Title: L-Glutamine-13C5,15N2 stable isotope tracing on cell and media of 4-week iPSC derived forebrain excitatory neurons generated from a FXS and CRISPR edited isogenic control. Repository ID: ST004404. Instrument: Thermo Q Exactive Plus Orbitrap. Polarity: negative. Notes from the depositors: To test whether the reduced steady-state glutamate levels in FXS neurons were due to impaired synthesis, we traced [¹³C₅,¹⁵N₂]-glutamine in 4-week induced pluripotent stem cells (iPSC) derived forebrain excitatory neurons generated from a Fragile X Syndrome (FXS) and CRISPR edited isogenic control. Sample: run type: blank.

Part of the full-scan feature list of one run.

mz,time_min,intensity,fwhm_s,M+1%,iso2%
172.097,5.06,5.8e6,23,-,-
109.039,5.06,1.8e6,73,-,-
83.024,5.06,1.6e6,31,-,-
107.035,5.09,1.5e6,6,-,-
251.071,5.18,2.0e6,14,9,6
355.136,5.23,4.1e6,7,14,3
130.086,5.30,5.8e7,21,7,-
530.239,5.31,2.4e6,9,24,3
76.969,5.32,6.5e5,35,-,-
91.029,5.40,1.1e6,7,4,-
107.035,5.40,1.0e6,6,-,-
79.955,5.42,2.1e6,4,-,-
259.073,5.42,1.1e6,30,-,-
106.040,5.44,1.2e7,7,6,-
107.035,5.44,5.2e6,7,-,-
109.039,5.44,3.0e6,7,-,-
145.051,5.44,3.0e6,7,-,-
83.024,5.44,2.9e6,4,-,-
132.056,5.44,2.5e6,10,-,-
157.051,5.44,1.1e6,7,-,-
134.035,5.44,1.1e6,6,-,-
148.051,5.44,1.0e6,6,-,-
121.051,5.44,9.5e5,10,-,-
92.024,5.44,9.2e5,6,-,-
82.040,5.44,9.1e5,6,-,-
105.044,5.44,8.9e5,10,-,-
171.067,5.44,8.9e5,8,-,-
120.055,5.44,8.8e5,8,-,-
136.050,5.44,8.7e5,7,-,-
163.062,5.44,8.4e5,6,-,-
123.055,5.44,8.1e5,6,-,-
122.035,5.44,7.4e5,6,-,-
186.078,5.44,7.3e5,6,-,-
150.066,5.44,6.7e5,6,-,-
133.051,5.44,6.5e5,10,-,-
124.050,5.44,6.2e5,7,-,-
175.062,5.44,6.1e5,6,-,-
237.118,5.45,8.5e5,5,-,-
237.053,5.47,7.9e5,6,-,-
237.081,5.49,5.8e6,16,-,-
134.048,5.49,3.5e6,7,-,-
131.035,5.49,8.4e5,4,-,-
237.111,5.51,1.4e6,14,-,-
93.970,5.54,6.2e5,10,-,-
237.091,5.56,1.0e9,15,8,4
713.290,5.56,1.1e6,10,41,-
114.055,5.56,9.5e5,13,-,-
128.034,5.56,9.0e5,20,-,-
240.098,5.56,8.1e5,13,-,-
299.092,5.56,7.2e5,17,-,-
475.190,5.56,1.1e8,13,20,8
235.076,5.56,1.9e6,6,-,-
131.090,5.58,4.1e6,13,9,-
239.095,5.59,6.7e6,15,-,-
237.104,5.61,6.9e6,14,-,-
101.023,5.61,1.4e6,13,-,-
237.101,5.61,6.1e6,13,-,-
148.042,5.63,1.1e6,4,-,-
130.086,5.65,5.3e7,6,-,-
237.055,5.65,6.4e5,3,-,-
548.196,5.68,5.9e6,14,22,8
116.070,5.68,5.7e6,10,7,-
89.023,5.68,1.2e6,24,-,-
310.097,5.70,4.7e6,14,-,-
516.224,5.72,1.1e7,20,23,4
148.043,5.72,4.3e6,7,6,-
190.054,5.72,9.6e5,14,-,-
76.969,5.72,8.8e5,24,-,-
188.092,5.75,2.0e6,14,12,-
132.032,5.75,8.6e5,6,-,-
265.050,5.75,1.6e6,12,9,-
203.082,5.77,5.2e6,14,10,-
150.043,5.79,1.6e6,11,-,-
497.173,5.84,1.5e6,42,-,-
176.001,5.84,1.5e6,11,6,4
98.023,5.84,6.8e5,16,-,-
429.176,5.84,6.3e5,11,14,-
603.235,5.85,1.4e6,13,29,7
352.064,5.87,7.5e5,13,-,-
94.979,5.89,5.6e6,24,-,-
365.136,5.89,1.6e6,15,21,-
565.243,5.92,8.7e5,17,-,-
278.125,5.94,1.6e7,14,12,-
158.081,5.96,4.6e6,14,8,-
234.135,5.96,1.3e6,14,10,-
557.257,5.97,2.0e6,11,25,6
267.066,6.01,7.0e5,14,9,5
94.979,6.11,5.1e6,13,-,-
166.053,6.18,8.4e5,30,-,-
91.029,6.18,6.4e5,6,6,-
254.105,6.30,7.1e5,13,5,-
94.979,6.32,6.1e6,6,-,-
89.023,6.32,1.1e6,58,-,-
91.029,6.32,8.7e5,9,-,-
166.053,6.32,8.4e5,13,-,-
106.040,6.35,5.5e6,20,-,-
172.957,6.37,1.9e6,32,-,-
116.071,6.39,4.0e7,14,-,-
76.969,6.39,9.6e5,53,-,-
107.035,6.42,5.3e6,11,4,-
132.056,6.42,2.7e6,13,7,-
109.039,6.42,2.4e6,24,-,-
145.051,6.42,2.3e6,13,7,6
91.029,6.42,1.5e6,14,5,-
131.035,6.42,1.4e6,7,-,-
118.040,6.42,1.3e6,7,-,-
121.051,6.42,1.2e6,10,-,-
120.056,6.42,1.1e6,13,-,-
157.051,6.42,1.1e6,10,-,-
171.067,6.42,1.0e6,11,10,-
148.051,6.42,1.0e6,13,-,-
130.040,6.42,1.0e6,10,-,-
134.035,6.42,9.7e5,14,6,-
105.045,6.42,9.5e5,13,-,-
136.051,6.42,8.9e5,11,-,-
133.051,6.42,8.6e5,10,-,-
159.067,6.42,8.2e5,10,-,-
122.035,6.42,8.2e5,11,-,-
163.062,6.42,7.9e5,14,-,-
220.082,6.42,7.7e5,16,10,-
92.024,6.42,7.1e5,17,-,-
150.066,6.42,7.0e5,14,-,-
186.078,6.42,6.7e5,13,-,-
147.067,6.42,6.4e5,10,-,-
175.062,6.42,6.3e5,11,-,-
237.091,6.44,2.5e7,3,8,4
117.074,6.44,2.3e6,14,-,-
328.046,6.44,1.1e6,3,11,-
497.173,6.44,9.5e5,4,18,-
411.057,6.44,8.6e5,3,15,12
82.028,6.44,6.4e5,35,-,-
83.024,6.47,1.9e6,32,4,-
154.946,6.49,6.4e5,32,-,-
122.975,6.63,3.8e6,52,2,-
114.055,6.63,3.5e6,14,6,-
105.018,6.63,1.2e6,9,-,-
545.177,6.68,7.1e5,10,26,6
252.088,6.69,3.0e6,11,-,-
140.985,6.71,1.5e6,58,-,-
180.066,6.73,3.7e7,13,10,1
196.061,6.73,9.1e5,11,11,-
383.123,6.75,4.2e6,11,18,3
354.032,6.75,2.9e6,11,12,6
220.101,6.75,1.1e6,20,-,-
93.033,6.75,6.2e5,218,-,-
202.048,6.78,8.6e5,22,-,-
237.091,6.78,8.6e6,3,8,4
580.219,6.78,1.6e6,3,26,5
497.173,6.78,7.3e5,4,19,-
411.057,6.78,6.4e5,3,15,8
253.086,6.80,3.1e6,10,9,5
580.219,6.88,1.0e6,9,27,6
76.969,6.90,8.3e5,33,-,-
405.115,6.95,7.4e5,10,15,4
222.077,6.95,2.3e6,11,12,1
298.130,6.95,2.0e6,11,14,2
342.120,6.97,1.6e7,11,17,2
685.247,6.97,1.5e6,7,33,8
135.044,6.97,8.2e5,30,10,-
145.051,6.99,7.3e5,16,-,-
254.104,7.04,1.2e6,10,4,1
164.038,7.09,1.2e6,4,-,-
323.079,7.21,1.0e6,9,12,4
293.049,7.21,7.6e5,6,9,-
279.053,7.26,6.3e6,7,8,2
278.057,7.26,1.6e6,7,-,-
135.029,7.28,8.4e7,10,0,1
136.032,7.28,3.9e6,10,-,-
160.841,7.28,2.4e6,6,-,-
162.838,7.28,2.3e6,6,-,-
75.007,7.28,1.8e6,13,-,-
165.040,7.28,9.7e5,14,7,-
164.835,7.28,7.3e5,6,-,-
253.086,7.29,3.1e6,10,9,6
239.003,7.31,3.4e6,7,-,-
311.045,7.31,1.2e6,9,11,41
316.981,7.31,1.2e6,7,-,-
106.040,7.33,2.4e6,4,-,-
92.927,7.33,1.4e6,7,-,-
94.924,7.33,1.0e6,7,-,-
238.007,7.33,8.6e5,7,-,-
326.092,7.35,2.6e7,7,12,4
129.018,7.35,3.7e6,4,-,-
206.049,7.35,2.8e6,9,7,4
218.103,7.35,1.3e6,9,8,-
98.966,7.35,9.5e5,9,-,-
110.060,7.35,6.6e5,9,-,-
362.069,7.35,6.2e5,7,12,35
208.934,7.38,4.9e6,10,-,-
232.925,7.38,2.0e6,7,-,-
210.931,7.38,2.0e6,10,-,-
130.888,7.38,1.2e6,6,12,40
128.891,7.38,1.0e6,7,13,-
312.909,7.38,9.7e5,7,26,43
198.954,7.38,8.2e5,9,-,-
172.957,7.38,8.0e5,9,-,-
258.921,7.38,6.8e5,6,-,-
214.048,7.38,6.4e5,9,-,-
286.912,7.38,2.0e6,7,-,-
288.909,7.38,8.2e5,7,-,-
330.919,7.38,6.8e5,7,27,46
190.071,7.40,6.3e6,7,8,8
118.050,7.40,5.0e6,9,4,-
96.968,7.40,2.6e6,14,-,-
285.046,7.40,1.4e6,7,4,2
316.081,7.40,8.6e5,8,12,34
129.018,7.42,8.4e6,7,5,-
217.048,7.42,7.9e6,7,6,34
318.096,7.42,4.4e6,8,11,35
89.023,7.42,1.5e6,43,-,-
181.071,7.42,1.4e6,10,8,-
158.081,7.42,6.5e5,14,-,-
293.176,7.43,6.8e5,16,20,-
106.040,7.45,3.4e6,6,-,-
191.019,7.45,2.6e6,11,7,-
107.035,7.45,1.4e6,16,-,-
142.050,7.45,1.1e6,19,6,-
85.028,7.45,9.4e5,13,-,-
116.034,7.45,6.3e5,7,-,-
197.807,7.47,1.5e6,9,-,-
128.034,7.47,1.3e6,10,-,-
195.810,7.47,1.1e6,7,-,-
338.063,7.47,8.9e5,10,12,30
199.804,7.47,6.7e5,9,-,-
164.835,7.47,6.6e5,6,-,-
472.131,7.50,7.9e5,6,18,-
583.198,7.52,1.3e6,9,22,6
71.012,7.52,7.6e5,6,-,-
128.034,7.54,1.6e6,16,-,-
116.034,7.54,1.3e6,6,5,-
561.216,7.55,6.5e6,8,23,5
116.071,7.57,3.1e6,17,-,-
569.201,7.57,2.3e6,7,21,-
106.040,7.57,2.3e6,7,-,-
250.093,7.57,8.8e5,15,13,-
236.114,7.57,3.4e6,14,-,-
280.104,7.59,9.4e7,14,11,2
160.061,7.59,2.5e7,16,7,1
71.012,7.59,5.6e6,6,-,-
130.086,7.59,5.1e6,20,-,-
87.007,7.59,1.6e6,6,-,-
114.055,7.59,1.4e6,33,9,-
218.067,7.59,9.6e5,14,11,-
75.007,7.59,8.5e5,13,-,-
98.060,7.59,6.1e5,13,-,-
468.153,7.60,6.2e6,9,19,4
236.077,7.60,4.3e6,13,12,-
467.157,7.60,1.6e6,10,-,-
76.969,7.61,1.0e6,13,-,-
302.086,7.61,7.5e5,9,12,-
72.992,7.61,7.3e5,7,-,-
215.032,7.64,6.7e7,16,7,33
106.040,7.66,2.0e6,6,-,-
143.034,7.69,3.4e6,10,-,-
116.071,7.69,2.3e6,6,-,-
74.023,7.69,2.1e6,6,-,-
89.023,7.71,9.7e6,14,-,-
71.012,7.71,8.4e6,10,-,-
355.118,7.71,7.6e6,10,14,4
85.028,7.71,4.0e6,6,-,-
165.040,7.71,3.4e6,6,-,-
135.029,7.71,1.7e6,11,-,-
95.013,7.71,1.1e6,11,-,-
118.050,7.73,4.8e7,11,5,1
298.115,7.73,1.8e7,10,11,-
130.086,7.73,4.9e6,8,-,-
114.055,7.73,1.3e6,24,-,-
75.007,7.73,1.0e6,8,-,-
193.065,7.76,2.3e7,10,7,5
366.109,7.76,1.7e7,17,-,-
211.075,7.76,1.8e6,10,8,5
373.129,7.76,1.1e6,7,17,5
306.100,7.76,9.0e5,8,-,-
134.061,7.76,6.6e5,6,-,-
367.105,7.76,6.6e7,17,14,3
353.090,7.78,6.4e5,11,-,-
237.091,7.81,1.7e7,3,8,4
417.155,7.81,9.8e5,3,-,-
552.225,7.81,6.3e5,6,-,-
224.094,7.85,1.3e7,11,3,1
220.101,7.85,3.3e6,18,11,-
74.023,7.85,1.2e6,6,-,-
283.030,7.85,9.7e5,18,-,-
73.028,7.85,9.6e5,23,-,-
547.170,7.85,8.3e6,17,23,6
546.173,7.85,2.2e6,17,-,-
311.169,7.85,1.0e6,31,-,-
325.184,7.85,9.7e5,31,-,-
154.061,7.87,1.7e7,11,6,-
222.062,7.87,7.5e5,10,-,-
89.023,7.90,1.4e7,8,-,-
85.028,7.90,5.1e6,8,-,-
130.086,7.90,4.3e6,4,-,-
106.040,7.90,2.1e6,6,-,-
282.065,7.90,1.6e6,13,11,-
502.175,7.92,9.4e6,18,-,-
316.115,7.92,3.4e6,21,12,-
501.179,7.92,2.5e6,18,-,-
295.043,7.92,1.8e6,10,13,10
75.007,7.92,1.3e6,23,-,-
196.072,7.92,1.1e6,21,-,-
149.045,7.92,1.1e6,23,-,-
176.056,7.92,7.6e5,28,-,-
281.027,7.94,3.7e6,11,10,8
72.992,7.94,1.3e6,17,-,-
132.056,7.94,6.2e5,7,-,-
314.107,7.95,2.7e6,11,-,-
113.023,7.97,2.5e7,28,6,1
161.045,7.97,1.7e7,32,7,-
71.012,7.97,1.4e7,10,5,-
269.133,7.97,1.0e7,11,7,2
94.979,7.97,6.8e6,62,-,-
143.034,7.97,5.2e6,13,8,-
87.007,7.97,2.8e6,23,-,-
131.034,7.97,2.6e6,28,-,-
125.023,7.97,1.7e6,17,8,-
83.012,7.97,1.6e6,30,-,-
173.089,7.97,1.4e6,11,-,-
76.969,7.97,1.1e6,17,-,-
99.007,7.97,9.3e5,30,-,-
131.078,7.97,6.8e5,13,-,-
225.061,7.97,6.4e5,13,-,-
313.129,7.97,3.7e6,12,-,-
457.182,7.97,8.6e5,17,-,-
314.126,7.99,4.0e8,12,7,2
194.083,7.99,9.8e7,13,2,1
89.023,7.99,1.6e7,10,3,2
181.084,7.99,1.6e7,11,5,1
179.055,7.99,1.4e7,28,7,2
101.023,7.99,1.2e7,31,4,-
313.123,7.99,9.3e6,12,-,-
119.034,7.99,3.6e6,27,-,-
149.089,7.99,3.5e6,11,-,-
193.079,7.99,2.6e6,13,-,-
359.120,7.99,1.9e6,24,18,-
193.086,7.99,1.6e6,11,-,-
95.013,7.99,1.5e6,20,-,-
136.064,7.99,1.5e6,11,-,-
78.532,7.99,1.1e6,13,-,-
97.028,7.99,8.9e5,28,-,-
119.078,7.99,6.9e5,11,-,-
336.107,7.99,6.1e5,14,-,-
629.259,8.00,1.6e7,10,14,4
651.242,8.00,1.8e6,17,-,-
636.248,8.00,1.2e6,13,-,-
637.245,8.01,3.8e6,13,17,4
116.034,8.01,1.0e6,6,-,-
628.258,8.01,9.9e5,10,-,-
176.059,8.04,1.9e6,13,-,-
503.179,8.04,1.4e6,17,-,-
195.050,8.06,1.4e7,14,6,2
130.086,8.06,4.2e6,6,-,-
154.076,8.06,9.6e5,6,-,-
416.141,8.09,8.6e5,8,13,-
332.136,8.11,1.1e7,9,8,2
236.077,8.11,6.6e6,18,11,3
383.100,8.11,1.9e6,13,-,-
152.065,8.11,1.1e6,13,-,-
124.006,8.11,9.2e5,11,-,-
489.189,8.11,7.2e5,10,10,-
151.068,8.13,4.8e6,14,-,-
116.034,8.13,3.3e6,16,5,-
151.075,8.13,2.5e6,13,19,6
104.034,8.13,8.7e5,7,-,-
116.050,8.13,7.2e5,13,-,-
424.127,8.13,6.4e5,10,17,-
589.208,8.14,7.5e5,10,19,-
152.072,8.16,1.7e8,14,-,-
134.061,8.16,1.2e7,14,-,-
581.222,8.16,1.5e6,10,19,-
154.076,8.16,1.1e6,10,-,-
83.024,8.16,1.1e6,7,-,-
107.078,8.16,9.5e5,13,-,-
453.142,8.16,6.8e5,11,-,-
134.048,8.18,1.6e7,13,-,-
174.054,8.18,6.6e5,23,-,-
454.138,8.18,2.3e6,11,20,5
266.088,8.20,4.2e7,13,10,2
146.045,8.20,1.5e7,14,5,-
222.098,8.20,3.1e6,13,10,-
327.135,8.20,1.5e6,17,-,-
152.077,8.20,8.8e5,14,-,-
192.087,8.20,6.7e5,20,-,-
106.040,8.23,4.8e6,14,-,-
114.055,8.23,1.6e6,14,-,-
441.151,8.23,8.2e5,12,-,-
130.086,8.25,4.9e6,141,-,-
533.184,8.25,1.4e6,9,22,6
494.190,8.30,1.1e6,14,15,-
341.109,8.30,7.4e5,14,14,-
608.206,8.30,6.5e5,10,29,8
161.045,8.32,1.7e6,26,-,-
114.055,8.32,1.3e6,134,-,-
193.035,8.32,8.9e5,17,7,-
237.091,8.35,4.4e6,3,9,4
265.083,8.35,1.7e6,13,-,-
104.034,8.44,3.2e6,4,-,-
94.979,8.47,5.8e6,6,-,-
284.099,8.51,1.5e6,13,-,-
104.034,8.56,1.3e7,12,4,-
